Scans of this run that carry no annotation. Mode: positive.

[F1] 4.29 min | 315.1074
>20%:
104.9901	149.0247
5-20%:
110.0256	116.9473	150.0273	197.9492	274.9560
<5%:
151.0319	176.9588	235.0938

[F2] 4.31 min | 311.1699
>20%:
153.0199	209.0910
5-20%:
111.0030	135.0056	149.0260	181.0922	191.0777	210.0948	237.0913
<5%:
98.9300	108.9854	163.0788	181.0177	211.0967

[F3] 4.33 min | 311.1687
>20%:
153.0206	191.0789	209.0902
5-20%:
111.0016	125.0208	149.0251	149.0596	181.0201	181.0902	210.0930	237.0891
<5%:
97.0173	99.0353	104.9915	113.0236	116.9442	147.0854	192.0880

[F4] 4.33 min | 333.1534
>20%:
104.9895	149.0239
5-20%:
98.9293	150.0275	175.0045	292.9645	331.2055	333.1537
<5%:
97.0192	136.0198	172.9835	252.9483	274.9588

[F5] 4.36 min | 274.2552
>20%:
274.2546
5-20%:
88.0291	106.0439	256.2449
<5%:
70.0117	102.0400	105.0254	116.9461	121.0602	134.9576	230.2243

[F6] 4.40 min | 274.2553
>20%:
274.2545
5-20%:
88.0280	98.9304	101.9061	106.0505	107.0418	116.9425	131.0493	134.9591	256.2429

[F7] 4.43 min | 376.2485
>20%:
292.1841	302.1685	376.2483
5-20%:
208.1173	209.1017	218.1031	275.1567	293.1705
<5%:
84.0323	126.0139	149.0236	210.1054	219.0911	274.1699	276.1572	292.9725	294.1741	303.1709	304.1745	343.2117	344.2128	358.2364	359.2323

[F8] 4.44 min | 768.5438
>20%:
376.2495	398.2334
5-20%:
101.0262	377.2484	399.2365
<5%:
341.1678	394.2642	488.2515

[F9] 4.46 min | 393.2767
>20%:
376.2477	377.2520
5-20%:
292.1847	302.1706
<5%:
209.1012	293.1651	378.2557

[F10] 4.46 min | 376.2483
>20%:
209.1043	292.1845	302.1689	376.2487
5-20%:
149.0228	208.1172	210.1016	218.1057	275.1587	293.1826	303.1786
<5%:
110.0286	125.0346	126.0154	219.1037	276.1604	292.9696	294.1729	358.2354

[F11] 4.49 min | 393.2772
>20%:
376.2487	377.2505
5-20%:
292.1848	293.1701	302.1714
<5%:
209.1003	275.1576	303.1720	378.2512

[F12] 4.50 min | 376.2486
>20%:
292.1844	302.1720	376.2482
5-20%:
149.0237	208.1165	209.1034	218.1041	275.1572	292.9739	293.1698	294.1680
<5%:
126.0158	132.9503	210.0861	219.0926	234.9456	250.9501	274.9528	276.1620	303.1716	358.2384

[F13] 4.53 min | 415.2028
>20%:
119.0447	135.0426
5-20%:
107.0432	115.0114	120.0484
<5%:
91.0096	104.0196	175.0025	337.0888	413.2701

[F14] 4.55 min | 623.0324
>20%:
393.9609	475.9871	477.9827	540.0032	558.0137	623.0333
5-20%:
289.9245	331.9387	351.9480	413.9666	415.9636	455.9818	457.9751	541.0017

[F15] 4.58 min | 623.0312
>20%:
477.9832	540.0022	558.0146	623.0307
5-20%:
287.9276	289.9243	331.9373	351.9449	393.9608	413.9656	415.9648	455.9806	475.9867	541.0058
<5%:
457.9785	559.0148

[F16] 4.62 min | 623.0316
>20%:
475.9868	477.9835	540.0033	558.0141	623.0333
5-20%:
331.9390	393.9612	413.9698	415.9649	455.9804	457.9774	541.0079
<5%:
289.9260	333.9349	351.9428

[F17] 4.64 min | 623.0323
>20%:
477.9850	540.0030	558.0140	623.0325
5-20%:
289.9254	331.9401	351.9460	393.9610	413.9676	415.9619	455.9806	457.9771	475.9882	541.0075
<5%:
353.9420	559.0140

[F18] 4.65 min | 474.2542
>20%:
311.2415	431.2087	432.2109
5-20%:
120.9265	163.9761	194.9759	307.0888	312.2463	333.2274	363.1611	413.1967	474.2513
<5%:
123.0767	135.0789	145.9606	176.9629	251.0245	351.2381	414.1958

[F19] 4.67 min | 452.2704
>20%:
311.2423	312.2463
5-20%:
280.2453	281.2486
<5%:
83.0364	95.0397	121.0611	135.0798	154.9768	237.1980	313.2486

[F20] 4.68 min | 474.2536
>20%:
311.2429	431.2090	432.2133
5-20%:
120.9263	194.9747	312.2457	351.2365	413.1974	474.2501
<5%:
163.9768	176.9606	433.2159

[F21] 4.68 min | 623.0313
>20%:
477.9836	540.0024	558.0146	623.0328
5-20%:
289.9244	331.9411	393.9589	413.9659	415.9636	455.9815	475.9878	541.0054
<5%:
351.9444

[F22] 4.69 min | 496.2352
>20%:
167.9470	435.1823	436.1815	496.2377
5-20%:
109.0577	124.8968	185.9613	186.9631	245.1075	311.2426	334.9115	435.1107	437.1963	453.1998	454.1902
<5%:
364.1636	372.2164

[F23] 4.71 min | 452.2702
>20%:
311.2420	312.2454
5-20%:
280.2433
<5%:
81.0206	121.0618	123.0773	154.9767	216.0385	219.1866	237.1990	281.2506

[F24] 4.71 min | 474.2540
>20%:
311.2410	431.2089	432.2141
5-20%:
120.9250	176.9611	194.9757	251.0243	307.0916	312.2484	413.1985	474.2545
<5%:
145.9603	351.2392	363.1595	414.2038	433.2105

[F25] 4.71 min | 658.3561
>20%:
162.0429	325.2599	326.2623
5-20%:
111.0717	147.0422	154.9753	163.0488	172.9900	228.9579	244.1033	269.0852	270.0914	278.1350	327.2655	341.1749	345.1640	435.1722	437.1924	474.2519	496.2358	533.7657	655.2784
<5%:
144.0306	235.0952

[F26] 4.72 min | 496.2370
>20%:
167.9483	435.1810	436.1833	496.2372
5-20%:
124.8973	185.9592	234.9713	311.2393	437.1877	453.1848	454.2051
<5%:
132.9504	154.9523	237.0921

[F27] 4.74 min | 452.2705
>20%:
311.2421	312.2464
5-20%:
280.2446
<5%:
121.0597	135.0800	154.9760	237.1997	281.2495

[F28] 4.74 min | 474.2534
>20%:
311.2426	431.2083	432.2131
5-20%:
120.9259	194.9741	312.2442	351.2363	413.1959	474.2521
<5%:
145.9620	176.9646	363.1583	433.2137

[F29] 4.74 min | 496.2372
>20%:
167.9477	435.1798	436.1816	496.2331
5-20%:
124.8983	142.9126	185.9603	234.9730	437.1823	453.1911
<5%:
110.0312	198.9447	216.9608	311.1401	311.2445

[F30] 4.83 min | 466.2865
>20%:
325.2598	326.2620
5-20%:
294.2601
<5%:
69.0177	83.0379	95.0396	97.0560	109.0579	121.0591	125.0564	135.0799	151.1180	163.1139	222.9426

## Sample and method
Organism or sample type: Pseudomonas fluorescens
Acquired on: impact HD
Sample: strain: DSM 106121; medium: DSMZ medium 830; extract: water; setting: growth temperature 30 C
Study: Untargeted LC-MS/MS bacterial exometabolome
